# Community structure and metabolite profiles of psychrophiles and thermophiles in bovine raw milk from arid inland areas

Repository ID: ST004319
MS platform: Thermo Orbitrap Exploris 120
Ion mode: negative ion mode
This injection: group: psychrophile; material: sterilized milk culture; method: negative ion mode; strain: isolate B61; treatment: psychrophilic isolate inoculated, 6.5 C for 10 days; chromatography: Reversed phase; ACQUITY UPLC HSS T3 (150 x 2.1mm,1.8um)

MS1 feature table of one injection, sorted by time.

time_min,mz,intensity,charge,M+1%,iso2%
0.72,167.834,1.4e5,-,-,-
0.72,215.033,1.3e5,-,-,-
0.72,276.932,1.2e5,-,-,-
0.72,300.999,1.1e5,-,-,-
0.72,329.923,9.9e4,-,-,-
0.72,356.916,7.7e4,-,-,-
0.72,215.877,7.5e4,-,-,-
0.72,354.912,7.5e4,-,-,-
0.72,153.020,7.3e4,-,-,-
0.72,177.041,6.9e4,-,-,-
0.72,260.840,6.9e4,-,-,-
0.72,334.901,6.2e4,-,-,-
0.72,188.057,6.1e4,-,-,-
0.72,173.082,6.0e4,-,-,-
0.72,199.020,5.5e4,-,-,-
0.72,253.942,5.3e4,-,-,-
0.72,217.030,4.9e4,-,-,-
0.72,149.046,4.9e4,-,-,-
0.72,198.089,4.6e4,-,-,-
0.72,421.066,4.5e4,-,-,-
0.72,134.047,4.4e4,-,-,-
0.72,173.056,4.1e4,-,-,-
0.72,119.035,4.0e4,-,-,-
0.72,104.035,3.7e4,-,-,-
0.72,317.055,3.7e4,-,-,-
0.72,105.020,3.4e4,-,-,-
0.72,297.083,3.4e4,-,-,-
0.72,219.051,3.4e4,-,-,-
0.72,275.935,3.0e4,-,-,-
0.72,221.067,3.0e4,-,-,-
0.72,462.103,2.9e4,-,-,-
0.72,115.004,2.9e4,-,-,-
0.72,136.899,2.8e4,-,-,-
0.72,189.041,2.7e4,-,-,-
0.72,144.030,2.7e4,-,-,-
0.72,202.072,2.7e4,-,-,-
0.72,215.093,2.6e4,-,-,-
0.72,302.928,2.5e4,-,-,-
0.72,295.030,2.4e4,-,-,-
0.72,189.077,2.4e4,-,-,-
0.72,174.041,2.4e4,-,-,-
0.72,102.020,2.3e4,-,-,-
0.72,205.035,1.8e4,-,-,-
0.72,166.051,1.7e4,-,-,-
0.72,333.060,1.6e4,-,-,-
0.72,339.109,1.4e4,-,-,-
0.72,127.040,1.4e4,-,-,-
0.72,252.942,2.1e5,-,-,-
0.72,209.934,1.9e5,-,-,-
0.72,267.072,1.7e5,-,-,-
0.72,168.832,1.5e5,-,-,-
0.72,252.845,1.5e5,-,-,-
0.72,230.801,1.3e5,-,-,-
0.72,250.844,1.1e5,-,-,-
0.72,447.091,1.0e5,-,-,-
0.72,246.846,1.0e5,-,-,-
0.72,249.845,1.0e5,-,-,-
0.72,228.804,9.5e4,-,-,-
0.72,443.141,9.0e4,-,-,-
0.72,248.844,8.2e4,-,-,-
0.72,254.939,8.0e4,-,-,-
0.72,233.800,7.9e4,-,-,-
0.72,144.870,7.6e4,-,-,-
0.72,176.057,7.6e4,-,-,-
0.72,146.867,7.2e4,-,-,-
0.72,251.845,6.8e4,-,-,-
0.72,197.958,6.3e4,-,-,-
0.72,311.912,6.2e4,-,-,-
0.72,195.051,5.8e4,-,-,-
0.72,245.043,5.7e4,-,-,-
0.72,258.921,5.2e4,-,-,-
0.72,165.041,5.2e4,-,-,-
0.72,154.869,5.2e4,-,-,-
0.72,199.954,4.8e4,-,-,-
0.72,335.902,4.8e4,-,-,-
0.72,251.945,4.5e4,-,-,-
0.72,132.947,4.2e4,-,-,-
0.72,216.965,4.1e4,-,-,-
0.72,254.847,4.1e4,-,-,-
0.72,449.088,4.0e4,-,-,-
0.72,162.041,3.8e4,-,-,-
0.72,148.864,3.1e4,-,-,-
0.72,206.067,2.9e4,-,-,-
0.72,380.906,2.5e4,-,-,-
0.72,170.829,2.3e4,-,-,-
0.72,156.078,2.1e4,-,-,-
0.72,241.012,1.8e4,-,-,-
0.72,235.931,1.5e4,-,-,-
0.73,270.898,1.8e5,-,-,-
0.73,179.861,1.8e5,-,-,-
0.73,211.930,1.7e5,1,12,42
0.73,336.899,1.6e5,-,-,-
0.73,182.857,1.4e5,-,-,-
0.73,254.927,1.4e5,-,-,-
0.73,268.902,1.4e5,-,-,-
0.73,171.947,1.4e5,-,-,-
0.73,348.875,1.3e5,-,-,-
0.73,287.912,1.2e5,-,-,-
0.73,310.902,1.1e5,-,-,-
0.73,370.879,1.1e5,-,-,-
0.73,350.871,1.0e5,-,-,-
0.73,130.889,9.6e4,-,-,-
0.73,272.894,9.6e4,-,-,-
0.73,372.864,9.6e4,-,-,-
0.73,294.887,9.3e4,-,-,-
0.73,374.860,9.0e4,-,-,-
0.73,175.953,8.0e4,-,-,-
0.73,128.892,7.6e4,-,-,-
0.73,292.891,7.1e4,-,-,-
0.73,337.898,7.0e4,-,-,-
0.73,180.856,6.7e4,-,-,-
0.73,346.879,6.5e4,-,-,-
0.73,154.947,6.4e4,-,-,-
0.73,313.897,6.4e4,-,-,-
0.73,156.943,6.3e4,-,-,-
0.73,160.842,6.2e4,-,-,-
0.73,233.924,6.2e4,-,-,-
0.73,181.857,6.1e4,-,-,-
0.73,444.863,6.0e4,-,-,-
0.73,179.857,5.2e4,-,-,-
0.73,416.872,4.8e4,-,-,-
0.73,296.884,4.6e4,-,-,-
0.73,396.865,4.3e4,-,-,-
0.73,200.951,4.1e4,-,-,-
0.73,352.855,4.0e4,-,-,-
0.73,398.861,4.0e4,-,-,-
0.73,392.882,3.7e4,-,-,-
0.73,276.875,3.6e4,-,-,-
0.73,132.887,3.4e4,-,-,-
0.73,318.886,2.9e4,-,-,-
0.73,271.897,2.8e4,-,-,-
0.73,414.876,2.8e4,-,-,-
0.73,187.109,2.3e4,-,-,-
0.73,269.901,2.2e4,-,-,-
0.73,240.909,2.1e4,-,-,-
0.73,154.899,2.1e4,-,-,-
0.73,944.513,1.7e4,2,125,-
0.73,462.990,1.6e4,-,-,-
0.73,333.815,1.5e4,-,-,-
0.73,238.912,1.8e5,-,-,-
0.73,291.904,1.5e5,-,-,-
0.73,280.926,1.4e5,-,-,-
0.73,235.920,1.2e5,-,-,-
0.73,237.916,1.1e5,-,-,-
0.73,214.923,1.1e5,-,-,-
0.73,178.945,1.1e5,-,-,-
0.73,172.989,1.1e5,-,-,-
0.73,338.894,1.0e5,1,26,37
0.73,278.930,1.0e5,-,-,-
0.73,252.931,7.6e4,-,-,-
0.73,184.859,7.0e4,-,-,-
0.73,282.922,6.0e4,-,-,-
0.73,838.007,5.4e4,1,46,69
0.73,177.949,4.8e4,-,-,-
0.73,293.900,4.1e4,-,-,-
0.73,308.938,3.8e4,-,-,-
0.73,253.878,3.7e4,-,-,-
0.73,836.675,3.4e4,3,80,-
0.73,694.668,3.3e4,-,-,-
0.73,294.897,3.1e4,-,-,-
0.73,194.994,2.9e4,-,-,-
0.73,277.932,2.5e4,-,-,-
0.73,696.665,2.3e4,-,-,-
0.73,156.895,2.2e4,-,-,-
0.73,694.002,1.9e4,-,-,-
0.73,440.873,1.9e4,-,-,-
0.73,695.333,1.7e4,-,-,-
0.73,364.912,1.6e4,-,-,-
0.73,260.917,1.5e4,-,-,-
0.73,259.921,1.3e4,-,-,-
0.73,330.482,1.3e4,-,-,-
0.74,230.960,1.8e5,-,-,-
0.74,249.881,1.8e5,-,-,-
0.74,228.964,1.1e5,-,-,-
0.74,304.946,7.0e4,-,-,-
0.74,140.976,6.0e4,-,-,-
0.74,254.877,5.9e4,-,-,-
0.74,350.949,3.5e4,-,-,-
0.74,838.674,2.7e4,3,90,-
0.74,250.967,2.7e4,-,-,-
0.74,310.892,2.5e4,-,-,-
0.74,783.007,2.2e4,-,-,-
0.74,271.975,1.8e4,-,-,-
0.74,874.009,1.6e4,-,-,-
0.74,301.983,1.5e4,-,-,-
0.74,250.880,1.9e5,-,-,-
0.74,100.934,1.0e5,-,-,-
0.74,270.976,6.8e4,-,-,-
0.74,226.969,6.2e4,-,-,-
0.74,142.973,6.0e4,-,-,-
0.74,132.924,5.6e4,-,-,-
0.74,195.976,5.1e4,-,-,-
0.74,223.008,4.3e4,-,-,-
0.74,193.979,3.4e4,-,-,-
0.74,144.924,2.5e4,-,-,-
0.74,392.960,2.2e4,-,-,-
0.74,186.046,2.2e4,-,-,-
0.74,269.979,2.1e4,-,-,-
0.74,144.970,1.7e4,-,-,-
0.75,246.882,1.6e5,-,-,-
